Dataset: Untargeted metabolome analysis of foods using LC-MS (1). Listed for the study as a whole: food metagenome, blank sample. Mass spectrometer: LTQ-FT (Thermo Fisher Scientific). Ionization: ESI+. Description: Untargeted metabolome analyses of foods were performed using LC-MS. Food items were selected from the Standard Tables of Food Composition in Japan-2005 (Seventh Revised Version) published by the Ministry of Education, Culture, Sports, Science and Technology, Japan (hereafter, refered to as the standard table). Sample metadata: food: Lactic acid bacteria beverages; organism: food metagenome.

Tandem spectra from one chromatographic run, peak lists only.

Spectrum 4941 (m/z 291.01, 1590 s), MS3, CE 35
s (> 50 %): 128.8480.

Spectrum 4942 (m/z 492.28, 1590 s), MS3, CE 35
s (> 50 %): 450.4460 465.5075 483.4965. m (15–50 %): 456.3507 474.4819. w (≤ 15 %): 468.2116.

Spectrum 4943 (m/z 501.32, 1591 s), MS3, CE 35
s (> 50 %): 483.5229 492.4568. m (15–50 %): 317.2222 402.4221 411.1414 420.3018 434.1841 468.4143 494.8542. w (≤ 15 %): 220.3305 227.1402 293.2069 396.1954 397.1146 427.7610 429.1832 443.5019 450.6147 451.4276 467.2480.

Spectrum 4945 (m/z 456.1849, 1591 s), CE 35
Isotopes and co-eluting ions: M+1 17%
s (> 50 %): 291.0206. w (≤ 15 %): 129.1146 166.0287 293.2090 294.1982 437.8586 440.3530 442.1122 446.4765 447.5410.

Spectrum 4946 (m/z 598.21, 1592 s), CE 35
s (> 50 %): 271.0316 432.9936. m (15–50 %): 469.7979 516.0888. w (≤ 15 %): 241.0818 355.2737 385.2925 415.0179 444.1396 485.0129 496.9566 551.5658 552.4445 561.1863 579.8909 580.6218 588.6689.

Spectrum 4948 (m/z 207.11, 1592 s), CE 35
s (> 50 %): 132.8462 150.9072 188.9831. m (15–50 %): 145.0647 178.9385. w (≤ 15 %): 88.9521 136.9932 146.0807 146.9448 162.9182 177.0538.

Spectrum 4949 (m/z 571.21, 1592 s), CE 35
s (> 50 %): 535.3242 553.1896. m (15–50 %): 325.1871. w (≤ 15 %): 247.1243 355.4041 373.2930 413.8222 484.3646 512.9293 526.1592 559.3201 560.0769 562.4832.

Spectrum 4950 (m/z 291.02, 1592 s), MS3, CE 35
s (> 50 %): 129.0305.

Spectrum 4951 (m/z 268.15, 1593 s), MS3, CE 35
s (> 50 %): 212.0932. w (≤ 15 %): 252.2302.

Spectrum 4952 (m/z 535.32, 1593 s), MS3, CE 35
s (> 50 %): 325.2060. m (15–50 %): 355.2595 357.4182. w (≤ 15 %): 228.0208 239.7332 373.1382.

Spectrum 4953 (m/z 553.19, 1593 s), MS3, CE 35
s (> 50 %): 325.4404 535.2234. m (15–50 %): 247.0910 391.0782 474.4357. w (≤ 15 %): 184.7242 355.2209 373.4332 419.9863 509.5521 517.0949 521.8092.

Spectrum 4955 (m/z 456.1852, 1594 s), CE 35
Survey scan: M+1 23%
s (> 50 %): 291.0386. w (≤ 15 %): 290.3514 406.0796 413.9939 428.3316 432.2456 438.3880 439.4379.

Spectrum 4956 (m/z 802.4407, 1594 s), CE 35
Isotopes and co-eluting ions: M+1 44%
s (> 50 %): 504.3582 559.4517. m (15–50 %): 244.2216 541.5570 603.3892 785.4501. w (≤ 15 %): 299.0402 674.3499 685.4118 784.0302.

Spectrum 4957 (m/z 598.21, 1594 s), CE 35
s (> 50 %): 271.1409 432.9206. m (15–50 %): 241.1686 515.5433 572.6844 574.2108 580.1124. w (≤ 15 %): 243.1466 253.1577 289.1796 387.0375 501.3788 522.4035 534.9294 552.0245 566.9675 579.0598 586.1807 588.5269.

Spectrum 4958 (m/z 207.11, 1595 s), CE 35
s (> 50 %): 151.0538 189.0403. m (15–50 %): 132.9944 145.0984 161.0391 179.0163. w (≤ 15 %): 89.0224 118.8340 128.8632 139.0670 147.1448 149.0468 163.0873 171.0864 177.0506.

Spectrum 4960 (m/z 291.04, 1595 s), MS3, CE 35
s (> 50 %): 129.0292. w (≤ 15 %): 224.9764 261.0681.

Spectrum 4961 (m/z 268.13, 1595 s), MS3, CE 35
s (> 50 %): 212.1634. w (≤ 15 %): 252.2314.

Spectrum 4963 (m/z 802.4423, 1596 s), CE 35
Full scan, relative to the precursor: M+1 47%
s (> 50 %): 504.2947 559.4886. m (15–50 %): 244.0265 541.4573 603.4008 785.1285. w (≤ 15 %): 260.7863 407.2934 531.5291 673.9249.

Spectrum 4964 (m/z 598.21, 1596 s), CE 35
s (> 50 %): 271.1494 433.0364. m (15–50 %): 414.7305 451.0955 514.8285 582.0480. w (≤ 15 %): 289.0390 491.2216 556.2792 580.1140.

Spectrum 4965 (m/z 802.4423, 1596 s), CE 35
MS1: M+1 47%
s (> 50 %): 504.2300 559.3911. m (15–50 %): 244.2272 505.3161 560.3105 784.7376 785.6121. w (≤ 15 %): 281.2421 407.2547 444.3920 460.3928 541.2613 542.4155 604.3858 657.6603 710.7107 720.4155 722.3691 768.6010 786.3272.

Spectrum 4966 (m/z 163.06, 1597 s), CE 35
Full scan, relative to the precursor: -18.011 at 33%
s (> 50 %): 116.9261 144.9632. w (≤ 15 %): 96.9391 102.8716 106.9812 114.9458 127.0865 134.9902.

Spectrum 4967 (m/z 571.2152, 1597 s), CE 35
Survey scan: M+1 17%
s (> 50 %): 553.1252. m (15–50 %): 535.4106. w (≤ 15 %): 325.2261 347.0416 360.8427 391.1216 498.3105 538.3322 553.8109 561.2097.

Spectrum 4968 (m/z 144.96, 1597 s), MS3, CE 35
s (> 50 %): 102.9800 127.0757. m (15–50 %): 87.0828 115.0835.

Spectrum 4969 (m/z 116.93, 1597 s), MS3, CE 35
s (> 50 %): 98.9942. m (15–50 %): 69.1260 70.8877.

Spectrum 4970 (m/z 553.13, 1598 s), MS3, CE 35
s (> 50 %): 535.2939. m (15–50 %): 325.0108 373.2125. w (≤ 15 %): 156.4983 229.9439 247.1640 391.2150.

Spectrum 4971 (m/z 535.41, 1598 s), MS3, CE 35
s (> 50 %): 325.1238 373.2161. m (15–50 %): 158.9042 197.2611 355.2167. w (≤ 15 %): 221.3082 337.3619 340.3487 516.9046.

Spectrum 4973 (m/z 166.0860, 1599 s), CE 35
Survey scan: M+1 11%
s (> 50 %): 119.9428. w (≤ 15 %): 148.9451.

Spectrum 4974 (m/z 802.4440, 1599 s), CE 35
s (> 50 %): 244.1837 504.3527 559.4881. m (15–50 %): 785.6362. w (≤ 15 %): 233.2859 443.2516 460.3042 557.5733 603.4993 674.3259 695.3757 704.2619 714.5140 743.9788 784.5075.

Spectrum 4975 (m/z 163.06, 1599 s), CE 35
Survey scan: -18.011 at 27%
s (> 50 %): 116.9094 144.9074. m (15–50 %): 134.8245. w (≤ 15 %): 96.9282.

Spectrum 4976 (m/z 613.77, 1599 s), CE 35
s (> 50 %): 463.4515 597.0720. m (15–50 %): 436.4901.
